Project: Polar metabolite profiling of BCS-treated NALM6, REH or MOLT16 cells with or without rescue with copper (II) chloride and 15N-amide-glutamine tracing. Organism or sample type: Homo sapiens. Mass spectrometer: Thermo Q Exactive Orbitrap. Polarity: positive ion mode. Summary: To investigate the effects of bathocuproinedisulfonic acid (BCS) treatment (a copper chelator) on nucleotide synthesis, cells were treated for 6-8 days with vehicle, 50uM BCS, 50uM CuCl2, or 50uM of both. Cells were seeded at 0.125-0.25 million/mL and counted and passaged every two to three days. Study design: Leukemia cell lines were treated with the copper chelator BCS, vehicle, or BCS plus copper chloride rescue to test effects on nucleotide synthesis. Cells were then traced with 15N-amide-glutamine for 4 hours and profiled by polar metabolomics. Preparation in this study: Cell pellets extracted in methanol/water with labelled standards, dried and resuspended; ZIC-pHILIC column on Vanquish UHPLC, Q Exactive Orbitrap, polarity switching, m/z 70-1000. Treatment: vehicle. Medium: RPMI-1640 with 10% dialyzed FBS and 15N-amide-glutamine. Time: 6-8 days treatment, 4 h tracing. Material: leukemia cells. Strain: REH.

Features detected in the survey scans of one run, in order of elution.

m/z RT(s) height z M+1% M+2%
207.077 345 1.8e5 - - -
561.073 345 1.8e5 - - -
163.072 345 1.4e5 - - -
535.092 345 1.3e5 - - -
200.184 345 1.1e5 - - -
178.050 345 9.8e4 - - -
272.087 345 9.5e4 - - -
243.049 345 9.4e4 - - -
398.117 345 8.7e4 - - -
361.123 347 2.3e5 - - -
112.039 347 1.9e5 - - -
114.045 347 1.6e5 - - -
526.023 347 1.4e5 - - -
292.113 347 1.4e5 - - -
174.057 347 1.3e5 - - -
219.057 347 1.1e5 - - -
172.108 347 8.0e4 - - -
150.001 347 7.8e4 - - -
211.054 348 3.3e5 - - -
296.096 348 2.0e5 - - -
197.104 348 1.9e5 - - -
459.070 348 1.6e5 - - -
679.005 348 1.5e5 - - -
212.038 348 1.5e5 - - -
787.599 348 1.3e5 - - -
461.358 348 1.3e5 - - -
195.088 348 1.1e5 - - -
150.066 348 1.1e5 - - -
352.016 348 1.1e5 - - -
188.093 348 1.1e5 - - -
185.104 348 1.0e5 - - -
196.108 348 9.8e4 - - -
152.034 348 9.2e4 - - -
206.140 348 7.7e4 - - -
245.065 350 6.9e5 1 14 -
162.076 350 5.0e5 - - -
138.116 350 4.8e5 - - -
173.056 350 3.1e5 - - -
560.044 350 1.8e5 - - -
133.099 350 1.6e5 - - -
194.104 350 1.3e5 - - -
170.118 350 1.2e5 - - -
289.072 350 9.6e4 - - -
171.088 350 9.4e4 - - -
130.087 350 8.9e4 - - -
154.117 350 7.8e4 - - -
169.015 351 1.0e5 - - -
309.064 353 8.0e5 1 16 -
124.082 353 5.9e5 - - -
82.053 353 2.3e5 - - -
124.093 353 1.7e5 - - -
86.084 353 1.6e5 - - -
168.090 353 1.1e5 - - -
122.072 354 8.0e5 - - -
119.082 354 7.5e5 - - -
110.071 354 6.8e5 - - -
124.091 354 4.3e5 - - -
115.087 354 3.3e5 - - -
87.055 354 2.9e5 - - -
99.092 354 2.9e5 - - -
130.061 354 2.7e5 - - -
76.039 354 2.1e5 - - -
124.124 354 2.1e5 - - -
98.048 354 1.8e5 - - -
109.076 354 1.7e5 - - -
101.035 354 1.5e5 - - -
132.097 354 1.5e5 - - -
100.087 354 1.2e5 - - -
116.082 354 1.0e5 - - -
120.056 354 8.5e4 - - -
152.101 354 8.1e4 - - -
124.051 355 3.1e5 - - -
183.124 355 1.5e5 - - -
125.093 355 1.1e5 - - -
171.124 355 7.9e4 - - -
300.063 357 1.9e5 - - -
208.119 357 1.5e5 - - -
789.614 357 1.1e5 - - -
137.082 358 9.0e5 - - -
111.092 358 7.9e5 - - -
97.076 358 5.8e5 - - -
138.103 358 5.1e5 - - -
165.114 358 4.5e5 - - -
142.098 358 4.5e5 - - -
130.098 358 4.0e5 - - -
128.082 358 3.9e5 - - -
270.090 358 3.6e5 - - -
192.125 358 3.2e5 - - -
150.103 358 3.0e5 - - -
169.109 358 2.8e5 - - -
254.095 358 2.7e5 - - -
167.129 358 2.7e5 - - -
87.100 358 2.7e5 - - -
190.109 358 2.2e5 - - -
176.093 358 2.1e5 - - -
196.043 358 1.9e5 - - -
140.118 358 1.8e5 - - -
194.140 358 1.7e5 - - -
114.103 358 1.6e5 - - -
180.125 358 1.5e5 - - -
152.118 358 1.5e5 - - -
177.114 358 1.5e5 - - -
75.055 358 1.4e5 - - -
102.066 358 1.4e5 - - -
169.145 358 1.2e5 - - -
172.072 358 1.1e5 - - -
144.113 358 1.1e5 - - -
127.098 358 9.6e4 - - -
113.107 358 9.0e4 - - -
150.058 360 9.0e5 - - -
196.061 360 5.4e5 - - -
155.129 360 1.5e5 - - -
119.090 360 1.3e5 - - -
226.017 360 1.3e5 - - -
135.067 360 1.3e5 - - -
123.092 360 1.2e5 - - -
251.095 360 1.1e5 - - -
279.091 360 9.8e4 - - -
173.129 360 9.5e4 - - -
169.061 360 8.5e4 - - -
228.098 360 7.8e4 - - -
124.083 363 5.9e5 - - -
124.092 363 5.2e5 - - -
225.087 363 4.0e5 - - -
102.091 363 9.1e4 - - -
201.051 363 9.0e4 - - -
253.081 366 5.7e5 1 17 -
413.982 366 2.4e5 - - -
277.102 366 1.3e5 - - -
209.092 366 1.0e5 - - -
691.991 366 1.0e5 - - -
292.113 366 1.0e5 - - -
200.104 366 7.6e4 - - -
164.093 367 1.8e5 - - -
275.069 367 1.6e5 - - -
365.090 367 1.4e5 - - -
299.123 367 1.2e5 - - -
312.113 367 9.7e4 - - -
209.103 367 9.5e4 - - -
229.199 369 8.8e4 - - -
331.112 370 1.9e5 - - -
175.098 370 1.2e5 - - -
146.093 370 7.5e4 - - -
113.023 371 6.6e5 - - -
556.031 371 2.6e5 - - -
232.101 371 1.5e5 - - -
245.113 371 1.3e5 - - -
118.065 371 1.2e5 - - -
146.060 371 1.1e5 - - -
720.586 371 1.1e5 - - -
446.111 371 1.0e5 - - -
178.123 371 8.8e4 - - -
227.103 371 8.8e4 - - -
153.042 371 8.0e4 - - -
160.061 373 8.7e5 - - -
216.087 373 3.9e5 - - -
144.081 373 7.8e4 - - -
319.064 374 6.2e5 - - -
410.072 374 2.2e5 - - -
134.035 374 1.5e5 - - -
210.061 374 1.3e5 - - -
272.123 374 1.2e5 - - -
256.056 374 1.2e5 - - -
272.087 374 1.1e5 - - -
204.100 374 8.7e4 - - -
120.061 374 8.7e4 - - -
100.063 376 9.6e5 - - -
99.055 376 9.3e5 - - -
149.082 376 6.7e5 - - -
139.074 376 6.3e5 - - -
85.040 376 5.8e5 - - -
155.069 376 5.4e5 - - -
111.067 376 2.9e5 - - -
97.064 376 2.3e5 - - -
112.051 376 2.2e5 - - -
99.068 376 2.0e5 - - -
149.095 376 1.7e5 - - -
111.079 376 1.3e5 - - -
135.028 376 1.2e5 - - -
202.083 376 1.1e5 - - -
172.067 376 7.7e4 - - -
71.060 376 7.7e4 - - -
153.077 377 5.4e5 - - -
152.054 377 3.5e5 - - -
202.109 377 2.7e5 - - -
72.068 377 1.5e5 - - -
96.056 377 1.1e5 - - -
96.068 377 1.0e5 - - -
88.022 377 1.0e5 - - -
136.051 377 7.6e4 - - -
178.109 379 5.4e5 - - -
196.120 379 3.4e5 - - -
166.109 379 2.3e5 - - -
86.084 379 1.7e5 - - -
217.082 380 3.5e5 - - -
140.045 380 2.3e5 - - -
137.045 380 2.1e5 - - -
156.077 380 1.8e5 - - -
663.452 380 1.2e5 - - -
199.072 380 1.1e5 - - -
177.066 380 1.1e5 - - -
120.056 380 1.0e5 - - -
209.104 380 9.8e4 - - -
144.113 380 9.0e4 - - -
191.093 380 8.8e4 - - -
158.068 382 5.5e5 - - -
183.088 382 2.3e5 - - -
130.159 382 2.1e5 - - -
428.083 382 1.7e5 - - -
517.041 382 1.6e5 - - -
157.072 382 1.4e5 - - -
102.066 382 1.0e5 - - -
448.976 382 1.0e5 - - -
255.097 382 9.8e4 - - -
410.939 382 8.7e4 - - -
273.108 382 8.0e4 - - -
131.082 383 8.4e5 - - -
109.063 383 6.3e5 - - -
138.076 383 4.3e5 - - -
104.053 383 3.9e5 - - -
72.044 383 3.5e5 - - -
102.059 383 1.4e5 - - -
163.133 383 1.2e5 - - -
438.123 383 1.1e5 - - -
134.118 383 9.8e4 - - -
150.066 383 8.5e4 - - -
320.068 383 8.4e4 - - -
263.095 383 8.3e4 - - -
167.045 383 8.1e4 - - -
103.058 386 6.8e5 - - -
516.038 386 6.2e5 - - -
548.011 386 3.3e5 1 26 -
450.933 386 2.5e5 - - -
320.077 386 1.8e5 - - -
283.091 386 1.4e5 - - -
830.903 386 1.3e5 - - -
258.060 386 9.8e4 - - -
262.091 387 6.2e5 - - -
189.087 387 3.3e5 - - -
317.096 387 2.5e5 - - -
223.101 387 1.4e5 - - -
436.931 387 1.1e5 - - -
720.586 387 9.7e4 - - -
335.014 389 2.0e5 - - -
131.034 389 1.3e5 - - -
433.330 389 1.1e5 - - -
290.240 389 1.1e5 - - -
175.090 389 7.6e4 - - -
233.076 390 4.0e5 - - -
230.066 390 2.0e5 - - -
163.112 390 1.1e5 - - -
128.107 390 1.1e5 - - -
178.050 390 1.0e5 - - -
219.057 390 8.8e4 - - -
212.056 392 2.6e5 - - -
116.082 392 9.9e4 - - -
246.123 392 7.9e4 - - -
124.051 396 3.0e5 - - -
97.040 396 9.1e4 - - -
100.063 398 8.4e5 - - -
99.075 398 7.5e5 - - -
124.082 398 5.8e5 - - -
124.083 398 5.6e5 - - -
139.074 398 4.4e5 - - -
98.075 398 1.2e5 - - -
124.096 398 9.2e4 - - -
86.079 399 3.7e5 - - -
177.087 399 2.5e5 - - -
145.097 399 2.1e5 - - -
152.057 399 1.4e5 - - -
169.145 399 1.2e5 - - -
100.087 399 1.2e5 - - -
206.104 399 9.7e4 - - -
663.452 399 9.0e4 - - -
111.079 399 8.7e4 - - -
98.068 399 8.4e4 - - -
124.073 399 7.6e4 - - -
156.077 401 4.1e5 - - -
203.067 401 1.9e5 - - -
98.048 401 1.8e5 - - -
100.039 401 8.4e4 - - -
279.091 401 7.8e4 - - -
96.056 401 7.6e4 - - -
169.061 401 7.6e4 - - -
187.072 402 1.8e5 - - -
185.056 402 1.4e5 - - -
329.004 402 8.7e4 - - -
269.076 402 8.4e4 - - -
316.041 402 8.2e4 - - -
256.263 402 7.9e4 - - -
194.045 402 7.6e4 - - -
146.045 404 4.0e5 - - -
380.090 404 3.2e5 1 23 -
155.048 404 2.6e5 - - -
218.066 404 1.4e5 - - -
180.051 404 9.1e4 - - -
241.082 404 8.0e4 - - -
135.056 404 7.8e4 - - -
136.051 404 7.7e4 - - -
201.051 404 7.6e4 - - -
209.103 406 7.6e4 - - -
232.094 409 2.6e5 - - -
102.128 409 1.4e5 - - -
459.974 409 1.3e5 - - -
90.547 409 1.3e5 - - -
591.084 409 1.1e5 - - -
203.139 409 1.0e5 - - -
747.607 409 9.0e4 - - -
182.045 411 1.8e5 - - -
197.056 411 1.7e5 - - -
134.081 411 1.6e5 - - -
178.123 411 1.6e5 - - -
410.100 411 1.3e5 - - -
435.937 411 1.3e5 - - -
200.056 412 1.3e5 - - -
260.076 414 2.2e5 - - -
150.076 414 7.8e4 - - -
152.034 414 7.5e4 - - -
278.086 415 4.1e5 - - -
124.092 415 4.0e5 - - -
460.042 415 2.7e5 - - -
124.125 417 1.5e5 - - -
836.908 420 7.9e5 1 33 24
122.072 420 3.1e5 - - -
300.068 420 2.2e5 - - -
852.883 420 2.1e5 - - -
202.119 420 1.8e5 - - -
90.091 420 1.8e5 - - -
630.046 420 1.1e5 - - -
102.066 420 9.9e4 - - -
147.077 420 9.1e4 - - -
345.085 420 9.1e4 - - -
437.079 420 9.0e4 - - -
188.093 420 8.6e4 - - -
172.108 420 8.3e4 - - -
397.144 421 3.9e5 1 23 -
184.108 421 2.9e5 - - -
557.117 421 1.0e5 - - -
349.123 421 8.6e4 - - -
338.088 421 7.8e4 - - -
167.049 423 1.5e5 - - -
569.956 423 1.0e5 - - -
120.061 424 2.4e5 - - -
231.110 424 1.2e5 - - -
120.072 424 8.3e4 - - -
146.081 426 5.4e5 - - -
440.942 426 3.2e5 - - -
224.039 426 3.1e5 - - -
247.109 426 2.7e5 - - -
194.140 426 1.1e5 - - -
176.140 426 1.1e5 - - -
337.103 426 1.0e5 - - -
223.043 426 9.8e4 - - -
513.085 426 9.7e4 - - -
113.108 426 9.6e4 - - -
367.133 426 9.1e4 - - -
232.042 426 8.0e4 - - -
77.091 427 5.1e5 - - -
173.202 427 3.0e5 - - -
132.095 427 1.9e5 - - -
85.028 427 1.9e5 - - -
244.092 427 1.4e5 - - -
804.939 427 1.3e5 - - -
146.062 427 9.4e4 - - -
123.097 427 8.8e4 - - -
234.077 427 8.6e4 - - -
518.257 427 8.5e4 - - -
84.045 429 8.6e5 - - -
100.112 429 7.4e5 1 7 -
181.029 429 5.4e5 - - -
103.039 429 5.2e5 - - -
72.081 429 2.5e5 - - -
461.358 429 2.4e5 1 28 -
436.142 429 2.1e5 - - -
444.379 429 2.0e5 - - -
140.002 429 1.4e5 - - -
393.149 429 1.3e5 - - -
121.063 429 1.3e5 - - -
302.242 429 1.2e5 - - -
224.103 429 1.1e5 - - -
438.220 429 9.1e4 - - -
377.165 429 9.0e4 - - -
116.066 430 2.3e5 - - -
183.062 430 1.5e5 - - -
408.970 430 1.3e5 - - -
722.507 430 1.0e5 - - -
200.103 430 8.1e4 - - -
189.197 430 7.8e4 - - -
155.974 431 2.9e5 - - -
215.011 431 8.7e4 - - -
309.068 431 7.6e4 - - -
206.078 433 2.2e5 - - -
238.027 433 1.2e5 - - -
195.006 433 1.0e5 - - -
205.119 433 7.8e4 - - -
295.052 434 3.2e5 - - -
243.110 434 1.9e5 - - -
161.165 434 1.3e5 - - -
457.303 434 1.2e5 - - -
327.081 434 1.1e5 - - -
